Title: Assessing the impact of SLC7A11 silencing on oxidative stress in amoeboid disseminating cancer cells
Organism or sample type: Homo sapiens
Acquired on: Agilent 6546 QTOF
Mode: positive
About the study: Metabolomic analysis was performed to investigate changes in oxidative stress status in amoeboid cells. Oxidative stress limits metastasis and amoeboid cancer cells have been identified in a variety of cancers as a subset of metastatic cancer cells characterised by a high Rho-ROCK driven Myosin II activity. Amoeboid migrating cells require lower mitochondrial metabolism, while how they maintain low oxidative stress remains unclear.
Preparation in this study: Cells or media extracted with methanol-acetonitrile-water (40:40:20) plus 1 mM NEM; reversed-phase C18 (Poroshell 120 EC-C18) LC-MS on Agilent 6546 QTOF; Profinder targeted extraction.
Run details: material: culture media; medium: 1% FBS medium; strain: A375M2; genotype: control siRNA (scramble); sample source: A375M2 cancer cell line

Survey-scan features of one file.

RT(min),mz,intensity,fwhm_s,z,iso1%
7.51,266.071,9.5e3,7,-,-
7.51,103.053,7.0e3,7,-,-
7.52,279.089,2.0e4,4,-,-
7.52,942.147,1.9e4,6,-,-
7.52,765.189,1.4e4,14,-,-
7.52,920.171,1.4e4,12,1,27
7.52,959.120,1.4e4,6,-,-
7.52,112.075,1.4e4,11,-,-
7.52,225.122,1.3e4,6,-,-
7.52,218.079,1.3e4,6,-,-
7.52,172.041,1.1e4,8,-,-
7.52,769.189,1.0e4,12,-,-
7.52,114.036,7.9e3,12,-,-
7.52,243.132,7.6e3,7,-,-
7.52,358.195,6.4e3,5,-,-
7.54,159.029,4.9e4,9,-,-
7.54,160.041,2.3e4,10,-,-
7.54,214.032,1.8e4,11,-,-
7.54,1525.356,1.4e4,11,1,60
7.54,129.995,9.8e3,6,-,-
7.54,372.107,9.5e3,12,-,-
7.54,478.095,9.3e3,12,-,-
7.54,278.068,9.3e3,12,-,-
7.54,214.041,7.1e3,10,-,-
7.54,328.079,6.5e3,4,-,-
7.56,434.124,4.0e4,14,1,20
7.56,684.184,3.7e4,8,1,34
7.56,276.142,3.1e4,5,-,-
7.56,260.088,2.7e4,10,1,21
7.56,289.087,2.5e4,10,-,-
7.56,131.037,2.4e4,8,-,-
7.56,148.063,1.8e4,10,-,-
7.56,1509.389,1.7e4,11,1,40
7.56,262.040,1.6e4,10,-,-
7.56,289.069,1.5e4,6,-,-
7.56,118.085,1.5e4,6,-,-
7.56,261.073,1.2e4,8,-,-
7.56,262.076,1.2e4,10,-,-
7.56,101.055,1.2e4,9,-,-
7.56,1663.372,1.0e4,9,1,66
7.56,114.000,1.0e4,12,-,-
7.56,367.064,8.8e3,12,-,-
7.56,112.021,8.6e3,13,-,-
7.56,304.094,8.5e3,7,-,-
7.56,136.038,7.8e3,13,-,-
7.56,136.061,7.0e3,7,-,-
7.56,270.557,6.8e3,10,-,-
7.56,199.052,6.7e3,7,-,-
7.56,100.059,6.5e3,10,-,-
7.56,356.088,6.4e3,13,-,-
7.57,165.025,2.0e4,12,-,-
7.57,556.131,2.0e4,10,1,24
7.57,333.591,1.7e4,13,2,29
7.57,339.123,1.4e4,10,-,-
7.57,1486.408,1.2e4,8,-,-
7.57,614.167,1.2e4,11,-,-
7.57,112.049,9.3e3,7,-,-
7.57,292.051,9.2e3,11,-,-
7.57,118.016,9.0e3,11,-,-
7.57,310.588,7.3e3,10,-,-
7.57,402.151,6.5e3,13,-,-
7.57,115.042,6.4e3,9,-,-
7.57,285.084,6.3e3,8,-,-
7.57,239.551,6.1e3,10,-,-
7.59,156.064,4.6e4,12,1,10
7.59,384.091,3.8e4,12,1,18
7.59,745.355,3.8e4,5,-,-
7.59,1487.911,2.7e4,8,1,67
7.59,134.048,2.1e4,10,-,-
7.59,279.568,1.7e4,12,2,25
7.59,906.260,1.7e4,9,1,24
7.59,489.119,1.1e4,12,-,-
7.59,233.057,1.1e4,13,-,-
7.59,324.117,9.9e3,12,-,-
7.59,109.051,9.2e3,12,-,-
7.59,131.992,8.2e3,12,-,-
7.59,907.262,7.2e3,8,-,-
7.59,502.203,7.1e3,5,-,-
7.59,1575.389,6.9e3,9,2,102
7.59,360.078,6.9e3,9,-,-
7.59,358.611,6.3e3,10,-,-
7.61,537.132,4.6e4,12,1,28
7.61,102.054,3.5e4,12,-,-
7.61,231.042,3.0e4,8,-,-
7.61,741.205,2.8e4,11,1,59
7.61,473.094,2.8e4,10,-,-
7.61,110.059,2.5e4,14,-,-
7.61,509.137,2.1e4,12,1,28
7.61,301.571,2.1e4,11,2,40
7.61,364.095,2.0e4,11,2,34
7.61,140.015,1.9e4,12,-,-
7.61,272.122,1.8e4,13,-,-
7.61,309.077,1.7e4,12,-,-
7.61,363.603,9.3e3,11,-,-
7.61,214.023,9.2e3,11,-,-
7.61,293.058,8.8e3,11,-,-
7.61,185.037,8.5e3,11,-,-
7.61,342.056,8.1e3,15,-,-
7.61,638.179,6.8e3,10,-,-
7.61,163.009,6.3e3,7,-,-
7.62,341.092,4.5e4,11,2,29
7.62,270.056,3.0e4,13,-,-
7.62,133.052,2.5e4,11,-,-
7.62,247.053,2.5e4,12,2,22
7.62,725.197,1.4e4,8,-,-
7.62,294.066,1.4e4,12,-,-
7.62,214.072,1.2e4,11,-,-
7.62,321.059,8.4e3,11,-,-
7.62,1498.898,6.4e3,7,2,93
7.64,367.122,1.1e4,7,-,-
7.64,170.025,7.8e3,13,-,-
7.64,212.007,6.9e3,11,-,-
7.64,182.060,6.9e3,9,-,-
7.66,120.043,4.5e4,5,-,-
7.66,324.153,3.9e4,6,1,19
7.66,279.099,2.2e4,5,-,-
7.66,472.110,2.2e4,10,1,32
7.66,145.052,1.8e4,13,-,-
7.66,289.076,1.6e4,8,-,-
7.66,210.140,1.6e4,7,-,-
7.66,136.075,1.5e4,11,-,-
7.66,108.043,1.2e4,14,-,-
7.66,944.132,1.1e4,12,-,-
7.66,182.099,1.1e4,14,-,-
7.66,327.061,1.0e4,13,-,-
7.66,383.593,1.0e4,7,-,-
7.66,369.210,8.8e3,4,-,-
7.66,379.195,8.5e3,6,-,-
7.66,153.064,8.3e3,10,-,-
7.66,360.074,7.8e3,12,-,-
7.66,211.142,7.2e3,7,-,-
7.66,267.094,6.6e3,9,-,-
7.66,252.168,6.6e3,8,-,-
7.66,181.059,6.6e3,12,-,-
7.66,438.136,6.1e3,10,-,-
7.67,958.118,4.5e4,7,-,-
7.67,200.090,3.6e4,9,-,-
7.67,155.080,2.9e4,9,-,-
7.67,227.137,1.8e4,10,-,-
7.67,150.057,1.6e4,6,-,-
7.67,272.158,1.4e4,7,-,-
7.67,269.563,1.3e4,9,-,-
7.67,133.031,1.2e4,5,-,-
7.67,807.382,1.2e4,5,-,-
7.67,104.052,1.1e4,6,-,-
7.67,1134.078,1.1e4,6,-,-
7.67,167.116,8.6e3,7,-,-
7.67,960.116,8.4e3,13,-,-
7.67,653.114,8.4e3,13,-,-
7.67,284.158,8.0e3,5,-,-
7.67,110.095,6.4e3,7,-,-
7.69,411.184,3.3e4,7,1,24
7.69,330.164,2.8e4,5,1,18
7.69,942.150,2.4e4,8,1,34
7.69,273.142,1.3e4,12,-,-
7.69,188.090,1.3e4,6,-,-
7.69,788.170,1.3e4,6,-,-
7.69,498.536,1.3e4,6,2,55
7.69,980.096,1.2e4,6,1,39
7.69,964.130,1.2e4,6,-,-
7.69,311.130,1.1e4,7,-,-
7.69,418.223,9.7e3,7,-,-
7.69,305.082,9.6e3,5,-,-
7.69,410.555,8.6e3,8,-,-
7.69,315.143,6.9e3,5,-,-
7.69,996.064,6.6e3,7,-,-
7.69,804.134,6.5e3,5,-,-
7.71,433.166,4.0e4,6,1,22
7.71,294.104,2.3e4,7,1,20
7.71,295.125,2.2e4,6,-,-
7.71,452.134,1.8e4,6,-,-
7.71,352.145,1.6e4,10,-,-
7.71,153.101,1.3e4,8,-,-
7.71,199.052,1.1e4,5,-,-
7.71,144.064,8.7e3,8,-,-
7.71,361.108,7.6e3,5,-,-
7.71,168.064,7.4e3,10,-,-
7.71,367.147,7.2e3,8,-,-
7.71,520.026,6.9e3,6,-,-
7.71,122.059,6.8e3,9,-,-
7.71,358.194,6.2e3,5,-,-
7.72,158.959,4.9e4,7,-,-
7.72,277.077,4.4e4,6,1,16
7.72,142.085,4.3e4,8,1,14
7.72,213.122,4.0e4,8,1,13
7.72,167.080,3.1e4,10,-,-
7.72,426.100,2.7e4,4,-,-
7.72,169.132,2.5e4,9,-,-
7.72,176.970,2.4e4,7,-,-
7.72,384.112,2.1e4,4,-,-
7.72,477.107,1.3e4,5,-,-
7.72,168.087,1.3e4,5,-,-
7.72,302.194,1.2e4,5,-,-
7.72,769.050,1.0e4,5,-,-
7.72,198.072,9.0e3,5,-,-
7.72,554.141,9.0e3,5,-,-
7.72,246.933,8.9e3,8,-,-
7.72,252.070,7.7e3,5,-,-
7.72,671.192,7.4e3,8,-,-
7.72,633.205,7.2e3,14,-,-
